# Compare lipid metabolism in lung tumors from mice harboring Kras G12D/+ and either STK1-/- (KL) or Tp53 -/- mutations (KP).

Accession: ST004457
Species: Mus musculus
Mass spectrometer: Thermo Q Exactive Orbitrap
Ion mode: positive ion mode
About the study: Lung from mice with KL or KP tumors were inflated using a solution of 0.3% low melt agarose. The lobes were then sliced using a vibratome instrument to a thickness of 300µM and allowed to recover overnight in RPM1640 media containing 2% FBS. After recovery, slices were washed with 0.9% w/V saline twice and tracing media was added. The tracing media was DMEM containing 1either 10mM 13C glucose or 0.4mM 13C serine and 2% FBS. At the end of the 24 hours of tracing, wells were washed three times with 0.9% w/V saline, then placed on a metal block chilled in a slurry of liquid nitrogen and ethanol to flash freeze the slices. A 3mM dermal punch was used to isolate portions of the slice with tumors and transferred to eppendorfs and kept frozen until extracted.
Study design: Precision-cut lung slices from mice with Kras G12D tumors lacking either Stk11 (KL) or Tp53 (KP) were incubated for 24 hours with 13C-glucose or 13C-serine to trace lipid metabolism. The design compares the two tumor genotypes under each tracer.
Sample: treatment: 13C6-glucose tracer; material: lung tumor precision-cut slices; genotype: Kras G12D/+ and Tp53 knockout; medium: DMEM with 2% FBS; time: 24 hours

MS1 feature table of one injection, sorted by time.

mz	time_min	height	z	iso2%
614.562	10.96	5.4e5	1	-
796.577	10.97	5.5e6	1	10
820.578	10.97	3.7e6	1	14
808.511	10.97	2.7e6	-	-
803.551	10.97	1.6e6	1	19
817.568	10.97	1.4e6	-	-
705.552	10.97	8.0e5	-	-
713.510	10.97	6.8e5	-	-
800.541	10.97	5.6e5	-	-
773.531	10.98	5.5e6	1	-
779.551	10.98	2.3e6	-	-
894.610	10.98	7.3e5	-	-
749.530	10.98	7.0e5	-	-
831.568	10.98	6.9e5	1	42
814.541	10.98	6.2e5	-	-
776.541	10.98	5.4e5	-	-
676.527	10.99	6.0e5	1	-
786.516	10.99	5.9e5	-	-
638.521	10.99	4.9e5	-	-
784.550	11.00	2.1e6	1	-
802.519	11.01	1.8e6	1	-
710.519	11.01	7.4e5	-	-
707.509	11.01	6.9e5	-	-
917.583	11.01	5.6e5	-	-
1451.030	11.01	4.8e5	-	-
784.511	11.01	4.0e6	1	-
1359.014	11.01	3.0e6	1	50
729.524	11.01	2.6e6	1	-
1362.024	11.01	2.1e6	1	88
732.534	11.01	2.0e6	1	-
1458.034	11.01	1.9e6	1	46
1461.044	11.01	1.8e6	1	47
1356.004	11.01	1.8e6	1	58
886.578	11.01	1.4e6	1	-
654.544	11.01	1.2e6	1	29
637.518	11.01	1.0e6	-	-
931.599	11.01	8.1e5	1	42
787.558	11.01	6.7e5	1	62
1393.127	11.01	4.6e5	1	-
613.518	11.02	5.2e6	1	13
760.511	11.02	3.9e6	1	12
755.531	11.02	3.1e6	1	35
700.487	11.02	3.0e6	1	-
914.573	11.02	1.3e6	1	-
809.514	11.02	1.3e6	-	-
592.528	11.02	1.1e6	1	-
854.645	11.02	9.0e5	-	-
709.516	11.02	8.7e5	-	-
711.523	11.02	8.4e5	1	70
866.574	11.02	7.5e5	1	-
891.534	11.02	7.0e5	-	-
897.546	11.02	6.0e5	1	-
715.537	11.02	5.6e5	1	-
721.557	11.02	5.2e5	1	67
589.518	11.03	2.7e6	1	-
873.546	11.03	2.5e6	1	-
616.528	11.03	1.9e6	1	-
837.641	11.03	1.8e6	1	-
703.495	11.03	1.7e6	1	40
893.583	11.03	1.3e6	1	-
928.589	11.03	1.2e6	-	-
849.547	11.03	1.0e6	1	-
764.523	11.03	6.4e5	-	-
877.633	11.03	6.4e5	-	-
708.513	11.03	5.6e5	-	-
513.536	11.03	5.5e5	-	-
918.613	11.03	5.2e5	-	-
752.521	11.04	3.5e6	1	18
821.552	11.04	1.5e6	1	-
825.646	11.04	5.9e5	1	-
613.270	11.05	3.3e6	1	-
696.473	11.05	1.9e6	1	-
561.523	11.05	1.3e6	1	-
862.578	11.05	8.6e5	-	-
772.547	11.05	6.8e5	-	-
763.557	11.05	5.8e5	-	-
867.534	11.05	5.8e5	1	-
1422.082	11.05	4.7e5	-	-
748.547	11.06	2.7e6	1	-
1081.697	11.06	2.4e6	1	28
751.557	11.06	1.4e6	1	-
739.571	11.06	8.3e5	-	-
1407.036	11.06	7.7e5	1	-
1410.044	11.06	7.7e5	1	77
1401.014	11.06	6.2e5	1	-
1417.067	11.06	4.6e5	1	92
772.649	11.07	9.5e5	-	-
749.603	11.07	7.3e5	-	-
1404.026	11.07	6.2e5	1	83
758.540	11.07	5.5e5	1	-
729.537	11.08	5.7e6	1	-
566.553	11.08	5.3e6	1	-
576.586	11.08	4.3e6	1	-
580.599	11.08	3.6e6	1	-
570.566	11.08	3.0e6	1	-
560.532	11.08	2.0e6	-	-
745.497	11.08	1.6e6	1	-
756.596	11.08	1.5e6	1	-
573.576	11.08	1.5e6	-	-
1065.703	11.08	1.4e6	1	-
768.636	11.08	1.2e6	1	102
741.575	11.08	1.1e6	1	70
752.581	11.08	8.8e5	-	-
751.609	11.08	7.1e5	-	-
753.586	11.08	6.9e5	-	-
1446.024	11.08	6.0e5	-	-
1415.060	11.08	5.2e5	-	-
564.546	11.08	5.3e6	1	-
568.559	11.08	4.7e6	1	-
578.593	11.08	4.6e6	1	-
562.539	11.08	3.7e6	-	-
574.580	11.08	3.6e6	1	-
776.578	11.08	3.2e6	1	-
563.543	11.08	2.6e6	-	-
582.606	11.08	2.3e6	1	-
572.573	11.08	2.2e6	-	-
743.552	11.08	1.9e6	1	41
758.602	11.08	1.8e6	1	74
649.400	11.08	1.7e6	1	-
561.536	11.08	1.7e6	-	-
558.526	11.08	1.4e6	-	-
559.529	11.08	1.4e6	-	-
754.589	11.08	1.2e6	1	-
726.525	11.08	1.2e6	1	-
762.616	11.08	1.1e6	1	77
751.518	11.08	1.1e6	-	-
805.536	11.08	1.0e6	-	-
766.629	11.08	1.0e6	1	-
787.522	11.08	9.1e5	1	-
802.537	11.08	8.2e5	-	-
584.613	11.08	8.1e5	-	-
753.616	11.08	7.7e5	1	73
1452.041	11.08	7.2e5	1	57
737.564	11.08	7.0e5	-	-
774.656	11.08	6.4e5	-	-
738.566	11.08	6.3e5	-	-
745.589	11.08	6.0e5	-	-
752.613	11.08	5.7e5	-	-
750.606	11.08	5.6e5	-	-
735.556	11.08	5.4e5	1	-
536.276	11.08	5.0e5	-	-
871.630	11.08	4.8e5	-	-
840.557	11.09	4.0e6	1	17
711.591	11.09	2.6e6	1	-
793.548	11.09	2.0e6	-	-
719.531	11.09	8.8e5	1	-
776.521	11.09	8.3e5	1	-
948.328	11.09	8.1e5	-	-
852.597	11.09	5.1e5	-	-
747.595	11.09	5.0e5	-	-
867.617	11.09	4.9e5	-	-
1033.733	11.10	5.2e6	1	17
857.584	11.10	3.8e6	1	18
613.595	11.10	2.2e6	1	-
1032.726	11.10	7.8e5	-	-
862.539	11.10	6.6e5	-	-
1560.058	11.10	6.0e5	1	59
840.574	11.10	5.7e5	1	-
657.234	11.11	2.9e6	1	-
709.584	11.11	2.5e6	-	-
723.539	11.11	2.1e6	1	-
707.577	11.11	1.8e6	1	-
709.607	11.11	1.6e6	-	-
816.573	11.11	1.3e6	1	-
960.531	11.11	9.8e5	2	-
1015.722	11.11	8.4e5	-	-
799.546	11.11	7.1e5	1	-
846.578	11.11	7.0e5	-	-
732.596	11.11	6.8e5	-	-
784.578	11.11	5.3e5	-	-
850.591	11.11	5.2e5	-	-
823.545	11.11	5.0e5	-	-
828.535	11.11	4.9e5	-	-
713.597	11.12	2.4e6	1	50
1229.771	11.12	1.6e6	1	39
1263.829	11.12	8.8e5	1	-
612.591	11.13	5.1e6	-	-
1024.676	11.13	3.6e6	1	22
659.511	11.13	1.1e6	-	-
1042.737	11.13	1.0e6	-	-
530.287	11.13	8.9e5	-	-
863.604	11.13	8.3e5	1	-
778.557	11.13	6.0e5	-	-
512.196	11.13	5.4e5	-	-
871.568	11.14	5.6e6	1	16
611.539	11.14	4.0e6	1	13
769.547	11.14	3.1e6	1	12
512.276	11.14	1.3e6	-	-
811.530	11.14	1.1e6	-	-
739.525	11.14	5.5e5	-	-
775.546	11.14	5.3e5	-	-
888.594	11.15	6.2e5	-	-
679.447	11.15	3.2e6	1	12
726.503	11.15	2.2e6	-	-
727.598	11.15	2.1e6	1	98
792.543	11.15	7.1e5	-	-
799.583	11.15	6.4e5	-	-
589.558	11.16	3.4e6	-	-
723.584	11.16	2.1e6	1	95
731.611	11.16	1.7e6	1	47
